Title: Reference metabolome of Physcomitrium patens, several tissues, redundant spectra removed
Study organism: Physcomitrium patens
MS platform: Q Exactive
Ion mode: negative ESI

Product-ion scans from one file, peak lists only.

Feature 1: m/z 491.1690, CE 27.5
59.0124 / 100, 71.0124 / 28, 73.0280 / 60, 83.0124 / 15, 85.0282 / 5, 89.0230 / 10, 101.0230 / 53, 107.0127 / 3, 113.0231 / 17, 119.0339 / 6, 125.0235 / 2, 131.0337 / 5, 135.0439 / 13, 143.0339 / 5, 149.0446 / 8, 151.0026 / 17, 161.0445 / 15, 195.1019 / 5, 203.0574 / 2, 221.0672 / 3, 287.0566 / 16, 447.2264 / 3

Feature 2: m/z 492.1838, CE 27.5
59.0125 / 3, 71.0123 / 2, 83.0125 / 3, 84.0439 / 4, 87.0549 / 5, 88.0390 / 7, 89.0230 / 10, 96.9585 / 2, 98.0233 / 2, 102.0547 / 17, 116.0704 / 4, 124.0391 / 8, 125.0229 / 3, 128.0341 / 49, 129.1021 / 13, 141.0653 / 4, 142.0497 / 10, 146.0448 / 10, 151.0026 / 6, 159.0766 / 3, 160.0605 / 38, 169.0127 / 3, 199.0719 / 7, 245.1141 / 9, 271.0939 / 2, 289.1042 / 100, 290.1068 / 2

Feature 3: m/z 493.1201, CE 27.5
57.0333 / 3, 59.0125 / 4, 65.0018 / 6, 71.0125 / 4, 83.0124 / 12, 85.0281 / 3, 87.0549 / 2, 88.0390 / 2, 89.0229 / 5, 96.9587 / 4, 101.0229 / 2, 102.0547 / 6, 107.0124 / 14, 113.0231 / 2, 113.9944 / 3, 124.0153 / 2, 124.0393 / 2, 125.0232 / 30, 128.0341 / 15, 129.0377 / 2, 129.1020 / 4, 142.0497 / 3, 146.0448 / 5, 151.0026 / 83, 154.9974 / 3, 160.0606 / 13, 161.0638 / 2, 168.0054 / 2, 169.0133 / 41, 175.0033 / 4, 193.0137 / 6, 277.0564 / 6, 289.1043 / 27, 290.1077 / 11, 337.0780 / 14, 493.1202 / 100

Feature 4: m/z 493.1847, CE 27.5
59.0124 / 100, 61.9870 / 2, 69.0329 / 2, 71.0124 / 31, 73.0280 / 56, 83.0124 / 15, 85.0283 / 4, 89.0230 / 11, 101.0230 / 46, 113.0231 / 17, 119.0335 / 5, 125.0230 / 2, 131.0336 / 6, 143.0340 / 5, 149.0446 / 8, 161.0445 / 15, 221.0671 / 4

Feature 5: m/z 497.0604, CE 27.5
79.9559 / 2, 96.9587 / 100, 107.0488 / 7, 151.0391 / 2, 249.0081 / 3

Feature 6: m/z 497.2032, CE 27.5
59.0124 / 75, 71.0124 / 26, 73.0281 / 34, 83.0124 / 9, 85.0281 / 7, 89.0230 / 12, 99.0074 / 2, 101.0231 / 26, 113.0231 / 8, 119.0338 / 4, 161.0445 / 3, 187.1483 / 6, 231.1388 / 15, 321.2208 / 2, 393.1937 / 3, 411.2023 / 18, 453.2134 / 100, 454.2162 / 3

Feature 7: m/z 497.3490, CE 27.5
59.0125 / 3, 69.0331 / 2, 71.0124 / 5, 87.0438 / 2, 95.0488 / 26, 97.0645 / 67, 113.0231 / 16, 115.0751 / 11, 123.0439 / 2, 125.0232 / 14, 141.0546 / 31, 159.0654 / 11, 167.0346 / 4, 185.0448 / 15, 281.2850 / 4, 497.3489 / 100

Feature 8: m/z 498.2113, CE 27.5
59.0124 / 2, 78.9576 / 100, 96.9682 / 26, 240.0278 / 4, 282.0385 / 52, 498.2088 / 18

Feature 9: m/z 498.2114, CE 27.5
59.0124 / 2, 78.9576 / 100, 96.9682 / 25, 240.0279 / 4, 282.0386 / 54, 498.2108 / 19

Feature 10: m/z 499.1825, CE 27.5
59.0124 / 60, 71.0124 / 19, 73.0281 / 19, 83.0123 / 5, 85.0281 / 3, 87.0073 / 2, 89.0230 / 8, 101.0230 / 16, 113.0228 / 5, 119.0337 / 3, 161.0963 / 5, 189.1278 / 10, 233.1182 / 9, 395.1703 / 7, 413.1811 / 16, 455.1927 / 100, 456.1941 / 4

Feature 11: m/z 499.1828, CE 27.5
59.0124 / 100, 61.9869 / 10, 71.0123 / 24, 72.9546 / 4, 73.0280 / 39, 89.0231 / 5, 96.9586 / 79, 101.0230 / 29, 113.0235 / 5, 116.1181 / 5, 128.0339 / 10, 141.0157 / 5, 144.1153 / 5, 161.0965 / 15, 189.1279 / 29, 209.7628 / 5, 231.1726 / 5, 233.1181 / 50, 413.1849 / 8, 413.7935 / 7, 455.1922 / 83, 459.8056 / 5, 459.8677 / 6, 471.6804 / 6

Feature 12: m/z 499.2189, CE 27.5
59.0125 / 100, 71.0124 / 26, 73.0278 / 11, 83.0126 / 8, 85.0281 / 11, 85.0799 / 4, 89.0229 / 21, 94.0932 / 5, 96.9585 / 5, 101.0229 / 24, 113.0230 / 12, 119.0339 / 6, 128.0341 / 9, 142.9931 / 6, 152.0104 / 11, 157.1830 / 6, 166.0265 / 23, 167.0344 / 32, 178.0266 / 14, 181.0495 / 19, 182.0577 / 24, 191.0328 / 6, 229.0872 / 8, 251.7758 / 6, 265.1078 / 18, 280.1325 / 6, 301.1754 / 6, 325.3432 / 6, 409.1497 / 24, 424.1740 / 15, 427.1612 / 41, 439.1971 / 65, 442.1842 / 25, 457.2083 / 100, 484.1942 / 19, 499.2159 / 58
